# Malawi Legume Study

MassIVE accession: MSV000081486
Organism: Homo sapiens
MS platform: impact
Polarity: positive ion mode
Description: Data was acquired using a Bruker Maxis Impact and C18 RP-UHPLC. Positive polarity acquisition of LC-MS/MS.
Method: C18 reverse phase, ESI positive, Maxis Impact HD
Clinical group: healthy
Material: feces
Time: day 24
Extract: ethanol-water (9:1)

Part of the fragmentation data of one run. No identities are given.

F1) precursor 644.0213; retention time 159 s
174.9690 (54), 248.9265 (71), 249.0226 (52), 285.9498 (52), 307.1120 (54), 313.0530 (58), 353.0958 (52), 363.1703 (54), 445.1542 (56), 460.9954 (51), 518.1352 (62), 539.9966 (51), 543.0157 (71), 577.9297 (60), 602.0234 (234), 603.0297 (133), 641.0102 (217), 644.0125 (999)

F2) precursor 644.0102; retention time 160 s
158.0025 (56), 178.0684 (56), 181.0581 (70), 226.9765 (54), 250.0154 (54), 287.9487 (56), 311.0254 (58), 334.0320 (70), 352.1945 (77), 393.9669 (85), 453.9945 (77), 474.9182 (56), 491.0827 (58), 557.2450 (77), 575.5480 (81), 640.9937 (194), 641.4901 (64), 644.0086 (999)

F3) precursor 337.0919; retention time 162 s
140.9249 (400), 142.9981 (616), 155.0153 (866), 160.0738 (650), 178.0613 (599), 193.0230 (383), 204.1203 (366), 209.9411 (466), 269.9673 (450), 270.7384 (550), 279.1203 (500), 291.0287 (583), 313.2166 (999), 313.8698 (366), 314.9072 (416), 318.0292 (433), 318.0785 (466), 331.2253 (550)

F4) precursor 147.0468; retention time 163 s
77.0904 (65), 91.0589 (119), 99.0488 (68), 105.0240 (117), 119.0422 (103), 119.0526 (119), 120.0624 (90), 124.0201 (46), 147.0475 (999)

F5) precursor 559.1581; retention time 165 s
118.0876 (77), 127.0433 (112), 162.0580 (999), 163.0663 (89), 177.0623 (129), 190.0545 (953), 208.0377 (106), 208.0633 (431), 209.0615 (212), 262.0736 (100), 310.0583 (100), 317.0877 (115), 334.0893 (103), 352.1005 (227), 467.2486 (80), 530.1776 (98), 550.9097 (92), 557.2281 (164)

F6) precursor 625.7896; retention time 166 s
243.9420 (54), 245.9395 (80), 246.9231 (63), 247.9343 (68), 267.9419 (54), 269.9409 (53), 287.9485 (58), 289.9448 (51), 290.9245 (47), 329.9588 (49), 351.9612 (44), 393.9715 (82), 413.9775 (52), 475.9916 (52), 540.0054 (134), 622.0291 (999), 623.0312 (743), 624.0306 (129)

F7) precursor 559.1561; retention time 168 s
118.0878 (91), 127.0440 (111), 162.0579 (999), 190.0536 (369), 191.0540 (58), 208.0614 (585), 235.0539 (55), 306.3437 (63), 317.0842 (85), 334.0934 (446), 335.1090 (91), 352.1006 (229), 355.1393 (55), 389.0150 (57), 429.0045 (70), 458.9012 (63), 556.1491 (90), 559.1479 (166)

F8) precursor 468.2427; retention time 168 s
134.0385 (142), 145.0315 (426), 147.0476 (296), 177.0574 (999), 178.0629 (148), 179.0636 (112), 204.1045 (526), 205.1035 (115), 221.1208 (109), 234.1130 (210), 235.1240 (130), 292.1998 (931), 293.1952 (145), 305.1885 (145), 322.2089 (591), 323.2202 (112), 355.2401 (180), 425.0974 (112)

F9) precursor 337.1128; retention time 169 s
86.1000 (999), 91.0575 (375), 120.0813 (785), 127.1172 (392), 143.1231 (535), 144.0803 (535), 147.0488 (482), 171.1126 (606), 177.1199 (392), 181.0564 (589), 202.1225 (446), 233.1620 (624), 235.0153 (517), 261.1625 (945), 292.9660 (749), 294.1407 (553), 304.0312 (410), 335.2086 (749)

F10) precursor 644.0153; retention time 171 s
168.0727 (76), 246.9262 (81), 320.1521 (71), 330.1981 (88), 532.5859 (81), 537.1440 (105), 552.9622 (83), 555.1024 (71), 574.0800 (76), 578.8066 (73), 584.8867 (73), 599.3709 (73), 601.9864 (122), 602.0258 (218), 640.9974 (287), 641.4999 (113), 642.0250 (86), 644.0095 (999)

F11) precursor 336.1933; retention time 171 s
86.1007 (999), 136.0558 (428), 154.0866 (591), 189.0616 (856), 193.1212 (530), 214.0842 (734), 215.1044 (591), 222.0481 (632), 223.1004 (510), 229.0075 (449), 234.9353 (693), 250.9174 (449), 261.1549 (938), 277.1391 (489), 280.0300 (571), 288.1199 (428), 294.9422 (571), 319.0815 (428)

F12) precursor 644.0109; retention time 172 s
136.1291 (87), 199.1038 (70), 213.1357 (62), 231.7506 (60), 236.0618 (62), 265.9427 (64), 271.1355 (62), 319.0014 (64), 329.9579 (68), 337.0002 (87), 351.1244 (87), 508.0704 (62), 602.0251 (66), 632.2327 (60), 640.9274 (66), 641.0089 (197), 641.5301 (60), 644.0072 (999)

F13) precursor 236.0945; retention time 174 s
101.0557 (54), 116.0486 (39), 118.0040 (40), 144.9955 (33), 145.0294 (58), 147.0464 (33), 148.0425 (62), 162.0583 (999), 163.0628 (48), 186.0845 (58), 190.0510 (291), 191.0538 (35), 211.9890 (40), 212.9665 (75), 214.0121 (46), 230.9619 (37), 233.0402 (39), 236.0915 (197)

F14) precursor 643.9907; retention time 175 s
129.1037 (348), 140.0701 (293), 276.0317 (257), 277.0738 (303), 285.0094 (257), 303.1147 (293), 316.0416 (303), 324.9708 (303), 375.0333 (339), 416.1295 (348), 503.7405 (303), 516.0421 (367), 554.1500 (266), 590.1098 (275), 602.0135 (468), 613.6044 (275), 626.0446 (275), 641.0033 (999)

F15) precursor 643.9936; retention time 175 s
86.0566 (175), 138.8663 (141), 159.0950 (145), 185.9452 (160), 224.0655 (145), 282.2776 (170), 308.1036 (150), 316.9961 (141), 348.0956 (155), 371.9668 (160), 397.7051 (145), 478.6684 (155), 540.0197 (160), 557.1724 (150), 602.0302 (470), 641.0082 (999), 641.4934 (524), 641.7365 (218)

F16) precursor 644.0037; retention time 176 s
136.0778 (100), 145.0283 (141), 269.9739 (90), 271.9376 (117), 275.1129 (90), 331.2184 (103), 393.9648 (133), 399.4591 (100), 413.9984 (90), 473.5781 (111), 501.9799 (98), 507.4693 (84), 546.6072 (100), 569.2651 (87), 583.4910 (128), 618.3859 (95), 640.9976 (252), 644.0090 (999)

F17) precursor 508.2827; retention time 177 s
136.9261 (575), 147.0474 (999), 203.1180 (469), 204.1057 (863), 206.9756 (545), 238.0384 (484), 307.1232 (575), 318.9030 (500), 362.2383 (727), 378.1045 (530), 388.0560 (545), 388.9514 (500), 405.4249 (545), 435.0927 (772), 443.1348 (606), 450.4996 (530), 469.1787 (575), 506.1556 (500)

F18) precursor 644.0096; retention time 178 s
229.1540 (64), 258.1273 (79), 420.0388 (61), 425.0836 (68), 430.7109 (68), 457.9968 (95), 460.4045 (64), 522.0738 (73), 566.1476 (68), 576.1978 (64), 591.3029 (79), 601.9692 (86), 602.0248 (125), 605.3398 (66), 640.9460 (66), 640.9991 (118), 642.0455 (70), 644.0101 (999)

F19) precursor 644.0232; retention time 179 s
87.1051 (179), 88.0654 (197), 134.0521 (209), 157.0374 (191), 177.0587 (209), 273.9698 (173), 335.1930 (173), 457.2148 (323), 492.2100 (203), 525.7269 (191), 535.7196 (179), 540.0079 (179), 601.9269 (179), 602.0256 (706), 637.7812 (257), 640.8380 (179), 640.9946 (999), 642.0928 (191)

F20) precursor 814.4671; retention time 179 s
128.0746 (112), 177.0641 (119), 219.0232 (119), 251.9397 (126), 255.2104 (258), 363.0435 (112), 500.5341 (139), 557.3243 (112), 574.3677 (357), 592.3920 (187), 634.3875 (214), 754.3616 (126), 754.4311 (608), 755.4492 (353), 768.1575 (133), 788.7759 (143), 812.4376 (150), 814.4605 (999)

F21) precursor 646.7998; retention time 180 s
214.1055 (86), 293.0335 (78), 320.0559 (96), 431.2402 (96), 436.8646 (82), 457.2036 (215), 472.3518 (94), 499.3541 (106), 526.7552 (90), 536.2647 (298), 565.7622 (84), 566.2695 (88), 566.7911 (123), 616.7847 (174), 618.2606 (94), 644.0105 (852), 645.0157 (118), 646.8024 (999)

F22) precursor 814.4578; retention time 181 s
145.0582 (67), 161.1332 (60), 215.1864 (62), 255.2110 (237), 382.9507 (52), 545.3477 (102), 574.3680 (157), 575.3853 (83), 577.3285 (52), 592.3862 (180), 593.3831 (88), 622.0387 (85), 635.3893 (78), 701.2419 (49), 754.3659 (54), 754.4461 (368), 755.4436 (186), 814.4565 (999)

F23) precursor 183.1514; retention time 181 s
77.0116 (40), 85.0691 (107), 97.9723 (138), 113.9672 (86), 125.0830 (33), 156.1412 (999), 159.9692 (140), 161.1047 (45), 176.9844 (85), 177.0256 (35), 183.1495 (380)

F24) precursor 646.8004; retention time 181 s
110.0752 (96), 161.1359 (101), 191.0473 (108), 283.8733 (88), 436.8565 (86), 486.5213 (98), 502.2548 (106), 509.1584 (98), 526.7594 (293), 527.2612 (141), 535.7624 (227), 551.6255 (98), 598.7715 (101), 616.7955 (151), 644.0071 (873), 644.3391 (121), 645.0121 (136), 646.7938 (999)

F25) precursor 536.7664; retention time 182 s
173.1393 (95), 212.8486 (95), 242.0794 (122), 264.0160 (81), 264.1014 (118), 274.1170 (95), 280.2065 (105), 314.8822 (108), 324.1909 (88), 406.1020 (101), 466.1612 (84), 475.9831 (91), 517.7362 (101), 527.2704 (91), 527.6590 (122), 527.7579 (999), 528.2667 (591), 528.7580 (189)

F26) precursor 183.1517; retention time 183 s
79.0250 (81), 84.0870 (94), 95.0901 (66), 97.9728 (100), 101.9547 (78), 113.9685 (69), 115.9848 (112), 136.0780 (75), 141.9599 (122), 153.0531 (78), 156.1431 (999), 157.1459 (128), 159.0731 (94), 159.9706 (287), 160.0576 (103), 161.0987 (115), 177.9860 (209), 183.1502 (534)

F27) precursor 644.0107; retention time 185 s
145.0274 (55), 192.0406 (61), 232.0985 (61), 287.9470 (57), 413.4619 (57), 438.6788 (63), 497.1328 (55), 497.9384 (55), 521.7690 (63), 570.3213 (59), 577.1124 (86), 602.0160 (114), 603.0203 (57), 640.9953 (146), 641.3110 (57), 641.5015 (72), 642.0071 (67), 644.0099 (999)

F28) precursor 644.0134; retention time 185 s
147.0498 (38), 207.0668 (56), 227.0942 (43), 267.9963 (38), 374.0334 (40), 455.9628 (43), 477.9362 (41), 478.3980 (46), 492.9121 (43), 518.2058 (40), 544.0031 (43), 602.0204 (55), 640.8705 (60), 641.0047 (181), 641.2658 (48), 641.3417 (55), 642.0656 (41), 644.0132 (999)

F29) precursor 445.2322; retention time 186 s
137.0637 (67), 175.0729 (105), 179.0729 (116), 250.1435 (238), 252.0463 (130), 267.0605 (177), 268.1704 (124), 281.0746 (76), 293.0757 (99), 309.0795 (78), 314.1466 (97), 321.0565 (86), 326.0075 (74), 336.0920 (69), 353.9647 (69), 428.1357 (999), 429.1357 (191), 443.3368 (76)

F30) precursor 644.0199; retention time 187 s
81.0404 (601), 198.9992 (290), 293.9810 (483), 308.9999 (290), 324.9961 (322), 348.8495 (430), 384.9705 (354), 411.1887 (301), 415.3469 (290), 421.0058 (322), 479.2007 (301), 499.5554 (354), 499.8461 (311), 573.2448 (354), 602.0229 (838), 602.6261 (354), 611.5730 (376), 641.0009 (999)

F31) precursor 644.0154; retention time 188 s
177.0722 (59), 193.0413 (57), 212.0344 (68), 265.0482 (74), 272.9399 (74), 299.0531 (70), 320.9201 (74), 333.1521 (59), 352.9921 (63), 437.8338 (57), 452.1136 (65), 485.1332 (65), 541.9980 (59), 582.0038 (84), 602.0276 (199), 605.5378 (57), 640.9890 (115), 644.0129 (999)

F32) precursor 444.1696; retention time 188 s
177.0563 (75), 197.1059 (91), 201.0343 (75), 201.0596 (98), 216.9297 (77), 241.0839 (75), 242.0525 (75), 254.0611 (72), 267.0635 (109), 269.0802 (91), 275.0913 (79), 281.0390 (75), 347.1606 (84), 380.6727 (75), 398.2310 (79), 428.1311 (999), 429.1388 (603), 444.1651 (557)

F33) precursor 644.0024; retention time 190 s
109.0302 (295), 132.0845 (287), 134.0037 (278), 162.0592 (547), 178.0177 (269), 235.1125 (330), 288.1946 (287), 300.9972 (261), 307.1371 (313), 375.9464 (339), 514.2277 (278), 528.0804 (287), 529.8921 (269), 550.2115 (304), 571.9752 (261), 575.5690 (269), 602.0099 (382), 641.0066 (999)

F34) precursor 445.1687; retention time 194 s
125.0630 (69), 153.0312 (67), 183.0804 (89), 187.0793 (131), 195.0844 (78), 211.0763 (73), 219.0259 (71), 241.0844 (80), 267.0658 (73), 278.0543 (67), 320.0671 (73), 321.0582 (73), 332.1524 (92), 390.1290 (71), 428.1355 (999), 429.1421 (122), 430.1547 (83), 445.1642 (381)

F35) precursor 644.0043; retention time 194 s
121.0009 (51), 140.0678 (45), 147.0455 (73), 167.0240 (48), 214.1230 (47), 215.1447 (51), 251.9887 (50), 373.9695 (53), 374.1107 (50), 432.9339 (53), 462.5060 (48), 544.5679 (65), 548.4926 (73), 602.0201 (95), 602.6322 (47), 640.0007 (50), 641.0139 (164), 644.0095 (999)

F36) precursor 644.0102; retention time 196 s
306.3747 (69), 333.0487 (76), 338.0094 (71), 349.0728 (69), 352.9176 (69), 355.1026 (73), 358.1112 (82), 431.1444 (65), 540.1765 (65), 547.1185 (108), 586.7109 (95), 602.0269 (91), 640.9974 (199), 641.9993 (130), 642.0347 (80), 642.1520 (97), 642.2780 (138), 644.0066 (999)

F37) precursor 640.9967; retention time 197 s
140.0762 (538), 181.0372 (615), 190.0424 (596), 208.9665 (653), 240.2806 (615), 267.0337 (538), 296.0711 (768), 413.1079 (557), 516.5027 (538), 518.0187 (749), 538.0291 (903), 541.5557 (711), 548.2376 (788), 582.0220 (557), 602.0261 (749), 617.9988 (711), 622.0319 (999), 637.3663 (615)

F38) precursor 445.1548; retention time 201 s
105.9645 (36), 147.0504 (33), 177.0563 (52), 198.0751 (43), 201.0580 (45), 252.0419 (47), 253.0374 (39), 267.0738 (89), 269.0795 (42), 304.0445 (33), 410.1252 (69), 411.1314 (34), 428.1343 (999), 428.2499 (36), 429.0620 (40), 429.1335 (293), 430.1442 (52), 445.1581 (432)

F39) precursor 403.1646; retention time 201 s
81.0750 (107), 117.9645 (93), 133.0716 (107), 145.0336 (73), 175.0825 (107), 179.1097 (109), 199.1271 (93), 263.0758 (90), 274.1099 (90), 277.2149 (76), 321.0126 (87), 329.7327 (76), 332.0105 (73), 358.1329 (79), 376.9468 (93), 377.9763 (73), 381.6727 (73), 403.1631 (999)

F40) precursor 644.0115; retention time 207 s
207.9487 (52), 221.0528 (60), 232.0943 (69), 265.9542 (56), 327.9934 (63), 389.0662 (60), 396.2419 (63), 471.6609 (65), 503.1929 (65), 542.0089 (75), 585.6484 (63), 591.0361 (58), 602.0313 (120), 641.0060 (245), 641.2400 (54), 641.5110 (56), 642.0021 (54), 644.0107 (999)

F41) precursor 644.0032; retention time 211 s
215.1500 (52), 221.0367 (46), 290.1509 (52), 294.0867 (42), 300.0011 (45), 306.1048 (70), 358.7346 (43), 371.0827 (58), 374.0970 (45), 429.0952 (56), 483.1199 (42), 556.1260 (49), 583.0137 (67), 602.0130 (119), 640.9980 (183), 641.5074 (53), 642.3859 (45), 644.0086 (999)

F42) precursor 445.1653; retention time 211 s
126.0620 (47), 154.0511 (97), 180.0702 (53), 187.0761 (65), 202.0997 (46), 208.0565 (60), 213.0826 (46), 240.0982 (59), 241.0890 (48), 269.0786 (53), 321.0764 (78), 339.0833 (52), 382.1232 (53), 392.1049 (50), 410.1223 (76), 426.1190 (54), 428.1352 (999), 429.1404 (327)

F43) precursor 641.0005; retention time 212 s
100.9942 (304), 126.0573 (226), 147.0471 (217), 200.9545 (261), 214.1300 (235), 237.1057 (269), 244.9333 (261), 253.0823 (321), 285.8718 (217), 400.8314 (278), 416.9891 (287), 435.0695 (269), 541.1329 (252), 565.5295 (417), 579.2629 (278), 602.0288 (999), 618.9929 (226), 641.0060 (903)

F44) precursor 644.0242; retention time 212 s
124.0449 (105), 129.0739 (95), 171.0830 (91), 355.0972 (95), 370.8262 (102), 455.9895 (98), 481.2342 (98), 518.5088 (108), 549.1078 (119), 562.9482 (105), 564.6652 (108), 566.5503 (108), 602.0380 (224), 619.7743 (119), 627.7164 (105), 640.9918 (390), 641.5220 (102), 644.0189 (999)

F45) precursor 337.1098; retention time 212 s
183.0753 (675), 203.0463 (999), 209.0706 (724), 212.9327 (500), 223.0041 (675), 240.0803 (650), 251.0747 (699), 280.0721 (650), 292.9984 (949), 302.9839 (550), 307.1592 (749), 313.2022 (625), 315.0055 (600), 321.2537 (525), 330.8991 (650), 335.1219 (799), 335.1732 (699), 335.2047 (675)

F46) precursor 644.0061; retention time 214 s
145.0280 (47), 247.1371 (65), 262.8527 (58), 311.0334 (57), 345.6877 (50), 364.0202 (58), 381.0954 (60), 411.9947 (50), 465.2210 (46), 496.1201 (63), 499.2161 (49), 523.0604 (50), 559.3855 (54), 597.9714 (47), 602.0185 (145), 641.0082 (179), 641.5093 (98), 644.0084 (999)

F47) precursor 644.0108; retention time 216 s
177.0575 (60), 237.0600 (52), 287.8682 (56), 311.1967 (60), 319.7961 (60), 363.0865 (84), 415.9891 (52), 420.3409 (54), 425.0444 (67), 448.5470 (56), 479.9783 (61), 547.1548 (82), 553.0005 (54), 593.9559 (61), 602.0155 (104), 622.0316 (61), 641.5037 (119), 644.0072 (999)

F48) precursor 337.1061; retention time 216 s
118.9977 (113), 124.0789 (75), 145.0283 (85), 147.0437 (91), 172.9534 (66), 176.1020 (85), 179.1076 (75), 193.0692 (75), 215.0239 (69), 228.8548 (66), 253.1183 (94), 268.0707 (69), 296.8769 (69), 296.9651 (79), 302.3783 (85), 305.0769 (79), 331.2132 (66), 337.1060 (999)

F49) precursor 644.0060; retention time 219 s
135.1128 (85), 231.1396 (85), 266.0238 (71), 338.2198 (83), 410.0820 (78), 434.1286 (71), 467.2168 (81), 502.9454 (78), 512.8579 (93), 556.2415 (104), 574.2106 (74), 577.9624 (74), 603.0574 (107), 610.5281 (76), 616.7844 (78), 641.0010 (242), 642.1910 (74), 644.0134 (999)

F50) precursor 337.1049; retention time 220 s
122.0300 (51), 142.1628 (91), 151.1081 (53), 197.1014 (60), 221.0067 (81), 238.8895 (51), 252.8562 (51), 253.0742 (49), 255.0607 (51), 274.1831 (51), 279.9582 (65), 294.9281 (74), 308.1218 (77), 312.0415 (70), 313.2034 (51), 315.0565 (84), 329.1091 (58), 337.1002 (999)

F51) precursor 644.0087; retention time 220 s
128.0812 (76), 185.1332 (59), 216.9973 (55), 223.0826 (55), 228.9529 (61), 242.9668 (53), 337.2049 (57), 357.9323 (55), 495.7045 (57), 526.2447 (53), 566.3221 (57), 581.7498 (57), 602.0264 (114), 608.7601 (74), 620.6611 (61), 641.0187 (144), 641.5118 (108), 644.0101 (999)

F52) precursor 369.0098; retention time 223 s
146.1010 (500), 147.0471 (469), 201.9488 (424), 205.9676 (484), 221.1183 (484), 236.8127 (424), 247.9025 (439), 258.8705 (515), 271.9252 (500), 316.9047 (605), 337.0079 (469), 338.1406 (484), 347.9777 (454), 348.0143 (772), 348.7510 (454), 349.0086 (787), 350.0150 (666), 360.0071 (999)

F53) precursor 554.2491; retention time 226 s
163.0417 (70), 173.0164 (97), 208.9547 (73), 237.0989 (100), 252.0313 (70), 254.3178 (73), 347.3297 (70), 372.1696 (68), 395.1852 (70), 425.0281 (92), 441.6523 (73), 445.1424 (80), 481.9448 (73), 483.2349 (75), 492.2654 (80), 518.2156 (109), 519.2052 (83), 554.2487 (999)

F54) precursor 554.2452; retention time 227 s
108.0042 (65), 265.1698 (57), 308.0526 (58), 377.1284 (50), 409.0925 (53), 448.1683 (52), 473.0910 (53), 500.2089 (77), 504.1041 (50), 509.0232 (55), 512.0640 (58), 514.8712 (52), 518.2245 (82), 519.2316 (123), 521.0182 (65), 536.2251 (209), 551.1649 (77), 554.2493 (999)

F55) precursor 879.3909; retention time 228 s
145.0310 (290), 146.0345 (103), 149.0637 (126), 177.0581 (999), 248.1165 (108), 265.1569 (172), 308.0757 (123), 323.0910 (349), 324.0950 (226), 411.1895 (118), 433.1908 (105), 439.1843 (229), 555.5589 (116), 615.2383 (388), 641.2654 (110), 726.4112 (95), 781.9308 (136), 879.3879 (480)

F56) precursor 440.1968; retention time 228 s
145.0316 (234), 147.0493 (94), 177.0578 (999), 199.0723 (64), 201.0556 (57), 204.1051 (51), 211.0734 (51), 234.0746 (51), 237.0945 (59), 256.0623 (110), 269.0762 (73), 291.0623 (73), 295.0987 (60), 323.0892 (111), 324.0971 (50), 339.0230 (51), 339.0979 (53), 428.1322 (68)

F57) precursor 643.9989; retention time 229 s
135.1235 (339), 145.0518 (264), 187.1494 (368), 306.0901 (330), 387.3134 (330), 424.2507 (273), 445.1059 (273), 485.1623 (302), 515.2220 (264), 523.8113 (415), 528.1395 (320), 562.0178 (302), 569.3375 (264), 593.4085 (292), 600.9301 (368), 602.0273 (377), 641.0038 (999), 642.0079 (613)

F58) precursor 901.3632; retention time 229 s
173.0858 (90), 282.0130 (107), 323.0987 (127), 325.1187 (103), 334.0889 (114), 351.1156 (96), 525.1204 (100), 542.1970 (96), 595.2013 (117), 622.0493 (100), 667.9856 (100), 755.7639 (96), 778.0754 (162), 804.2457 (117), 827.4307 (117), 854.2629 (134), 899.3425 (110), 901.3651 (999)

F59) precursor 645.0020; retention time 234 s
183.1208 (673), 338.2104 (743), 343.2655 (627), 370.9821 (651), 375.6515 (651), 412.2829 (673), 435.2286 (697), 436.9454 (999), 437.3699 (697), 454.7231 (743), 504.5679 (767), 540.8853 (651), 562.7856 (720), 574.1835 (627), 583.0200 (627), 607.5153 (673), 623.2025 (627), 641.4987 (673)

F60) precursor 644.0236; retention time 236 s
132.9901 (320), 173.0614 (369), 175.1522 (320), 307.0979 (291), 308.9897 (330), 317.0449 (369), 341.0352 (291), 380.3005 (310), 397.9731 (291), 400.1802 (388), 459.2516 (369), 489.5253 (369), 598.7390 (340), 602.0198 (301), 603.0394 (330), 641.0017 (999), 641.4954 (388), 641.9753 (301)

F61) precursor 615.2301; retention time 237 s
145.0297 (235), 167.9489 (81), 177.0583 (999), 195.1566 (81), 210.9357 (81), 261.9468 (81), 265.9513 (86), 323.0983 (108), 374.0939 (100), 382.8047 (97), 414.7026 (103), 420.3146 (81), 439.1894 (221), 440.1848 (181), 455.1594 (89), 477.4957 (108), 492.9178 (124), 615.2277 (265)

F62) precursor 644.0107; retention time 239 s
159.0152 (46), 193.1421 (46), 199.0257 (42), 267.1700 (42), 281.1062 (46), 296.1308 (62), 350.1957 (57), 368.2463 (46), 427.2079 (49), 474.1965 (59), 579.0967 (77), 582.0107 (103), 597.9789 (55), 601.9830 (62), 602.0488 (52), 640.7519 (64), 641.0125 (52), 644.0136 (999)

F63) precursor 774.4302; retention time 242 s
156.0791 (93), 321.2679 (114), 339.2688 (215), 368.1691 (80), 414.2575 (99), 414.2996 (999), 415.2993 (306), 417.3388 (95), 432.2486 (108), 432.3091 (667), 433.3197 (200), 434.3288 (82), 443.4683 (77), 450.3255 (364), 451.3208 (140), 475.1689 (142), 612.3793 (99), 685.9797 (90)

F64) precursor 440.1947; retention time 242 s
117.0327 (98), 135.0135 (104), 145.0353 (177), 177.0576 (999), 178.0548 (159), 201.0550 (345), 245.1343 (95), 249.0606 (125), 265.0897 (104), 288.0714 (95), 291.0381 (107), 291.0618 (119), 291.1407 (140), 320.0507 (101), 349.0739 (101), 351.0910 (131), 384.2837 (189), 428.1356 (244)

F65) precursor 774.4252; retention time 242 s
159.1161 (62), 161.1366 (127), 177.0590 (60), 191.1465 (60), 201.1612 (136), 225.1019 (55), 278.1916 (55), 292.1913 (52), 339.2733 (99), 414.3011 (999), 415.3024 (277), 432.2665 (62), 432.3105 (560), 433.3180 (139), 450.3215 (402), 451.3285 (229), 594.3669 (56), 612.3713 (84)

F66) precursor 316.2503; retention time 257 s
85.0343 (302), 127.0421 (51), 133.0571 (55), 144.1086 (53), 149.0619 (251), 150.0608 (71), 180.9939 (51), 238.8465 (59), 243.0533 (65), 245.0591 (61), 253.0468 (51), 268.9063 (65), 277.1669 (51), 282.1393 (61), 299.1354 (63), 308.9149 (55), 314.2374 (69), 316.2514 (999)

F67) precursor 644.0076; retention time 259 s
159.0174 (90), 167.1870 (105), 177.9530 (96), 215.1386 (105), 245.1475 (99), 262.8584 (78), 270.9228 (81), 327.0228 (81), 330.1462 (81), 382.3163 (114), 384.0057 (78), 446.1747 (78), 462.9588 (78), 609.6602 (96), 629.4160 (87), 640.9976 (267), 642.4955 (84), 644.0093 (999)

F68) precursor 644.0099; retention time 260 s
84.8926 (52), 99.9951 (47), 133.0917 (81), 186.9725 (49), 229.1517 (41), 280.9385 (46), 421.0493 (55), 522.0676 (57), 525.5462 (41), 534.0305 (63), 539.9493 (46), 573.1473 (50), 602.0226 (93), 630.9951 (53), 641.0015 (185), 641.0859 (69), 641.5071 (67), 644.0131 (999)

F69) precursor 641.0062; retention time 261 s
139.0573 (749), 192.0309 (749), 266.2986 (863), 281.2192 (749), 289.1297 (636), 303.9203 (726), 346.9535 (613), 385.0547 (885), 402.1796 (590), 429.1628 (795), 463.1019 (613), 468.2537 (999), 503.2369 (613), 525.5737 (590), 577.8954 (636), 591.1265 (613), 602.0287 (659), 622.0244 (590)

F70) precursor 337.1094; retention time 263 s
144.9989 (73), 159.1195 (103), 164.9193 (88), 165.1142 (76), 177.0686 (64), 188.0411 (64), 198.8711 (67), 202.1042 (94), 220.1236 (61), 228.9017 (85), 231.9398 (67), 244.1122 (103), 252.0302 (109), 252.9432 (70), 256.8821 (67), 291.0858 (79), 335.1163 (79), 337.1082 (999)

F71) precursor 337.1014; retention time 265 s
76.0456 (742), 93.0720 (571), 159.1023 (799), 177.0212 (856), 184.1156 (885), 206.9320 (913), 216.8265 (599), 242.9186 (942), 244.0961 (799), 250.8932 (599), 269.1641 (971), 288.0295 (657), 295.0202 (571), 302.0976 (799), 311.0948 (799), 315.0959 (685), 324.1432 (657), 329.1685 (999)

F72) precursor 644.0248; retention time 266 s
95.0214 (492), 119.0562 (477), 147.0517 (462), 177.0568 (999), 177.0783 (567), 262.1303 (492), 270.9719 (537), 331.9782 (432), 396.1105 (552), 401.1407 (477), 409.7139 (477), 414.0289 (581), 457.4918 (447), 463.1597 (507), 504.2944 (507), 507.7135 (477), 554.2783 (492), 640.9981 (730)

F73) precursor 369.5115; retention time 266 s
128.0300 (411), 181.1180 (411), 182.9794 (441), 195.0668 (411), 216.9342 (455), 245.9383 (382), 247.9340 (411), 256.1047 (470), 284.9380 (382), 298.1144 (455), 302.1002 (382), 307.0109 (999), 329.9512 (382), 339.0099 (382), 348.7108 (588), 352.9671 (397), 357.9928 (397), 360.2859 (397)

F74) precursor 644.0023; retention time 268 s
102.0685 (74), 125.0778 (66), 178.0664 (74), 189.0403 (69), 235.1238 (82), 298.1619 (84), 299.8456 (97), 339.0500 (66), 385.1516 (79), 413.3031 (222), 472.3448 (76), 535.3837 (79), 543.0000 (82), 558.6573 (71), 612.3188 (69), 640.9641 (89), 641.8013 (71), 644.0114 (999)
